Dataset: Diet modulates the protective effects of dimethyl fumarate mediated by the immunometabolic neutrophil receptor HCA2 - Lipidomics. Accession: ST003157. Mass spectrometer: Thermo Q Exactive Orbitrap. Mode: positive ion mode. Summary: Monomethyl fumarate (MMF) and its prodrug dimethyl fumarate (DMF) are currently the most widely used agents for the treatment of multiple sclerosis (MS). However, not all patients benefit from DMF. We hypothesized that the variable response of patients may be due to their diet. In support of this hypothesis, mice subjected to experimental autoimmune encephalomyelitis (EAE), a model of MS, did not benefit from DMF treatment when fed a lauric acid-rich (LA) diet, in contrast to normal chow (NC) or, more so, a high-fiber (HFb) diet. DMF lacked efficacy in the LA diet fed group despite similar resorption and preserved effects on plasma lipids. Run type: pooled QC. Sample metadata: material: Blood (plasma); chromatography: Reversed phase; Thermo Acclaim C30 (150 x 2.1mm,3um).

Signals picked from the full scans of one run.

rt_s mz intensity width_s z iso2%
1171 876.701 5.8e5 28 - -
1171 570.545 2.9e5 20 - -
1171 958.671 2.7e5 20 - -
1174 493.424 7.7e6 15 1 -
1174 439.377 4.6e6 12 1 -
1174 577.518 3.2e6 12 1 -
1174 369.350 1.4e6 15 - -
1174 830.607 8.3e5 10 - -
1174 862.746 5.6e5 29 - -
1174 595.471 3.5e5 18 - -
1176 1674.376 6.8e6 15 1 -
1176 1541.363 4.5e6 12 1 52
1176 856.737 4.4e6 13 1 15
1176 1567.377 2.3e6 13 1 -
1176 1643.409 2.1e6 12 1 60
1176 1669.422 1.2e6 15 1 -
1176 861.693 1.1e6 18 1 -
1176 911.709 9.2e5 26 1 -
1176 706.612 9.1e5 12 - -
1176 711.568 8.0e5 12 - -
1176 831.725 5.5e5 29 - -
1176 865.649 3.7e5 10 - -
1176 965.797 2.9e5 26 - -
1179 1572.333 8.5e6 13 1 52
1179 903.742 7.6e6 13 1 19
1179 1700.393 7.3e6 10 1 70
1179 1726.409 7.2e6 13 1 -
1179 1598.349 6.1e6 10 1 68
1179 932.768 6.0e6 10 1 -
1179 602.521 5.5e6 10 - -
1179 941.698 5.5e6 16 1 -
1179 1624.361 4.6e6 21 1 56
1179 906.753 4.0e6 13 1 -
1179 924.780 3.8e6 13 - -
1179 839.652 2.9e6 8 - -
1179 1750.404 2.5e6 15 1 -
1179 962.790 2.2e6 14 1 -
1179 1695.439 2.0e6 10 1 -
1179 1721.456 1.8e6 15 1 -
1179 813.635 1.5e6 11 1 -
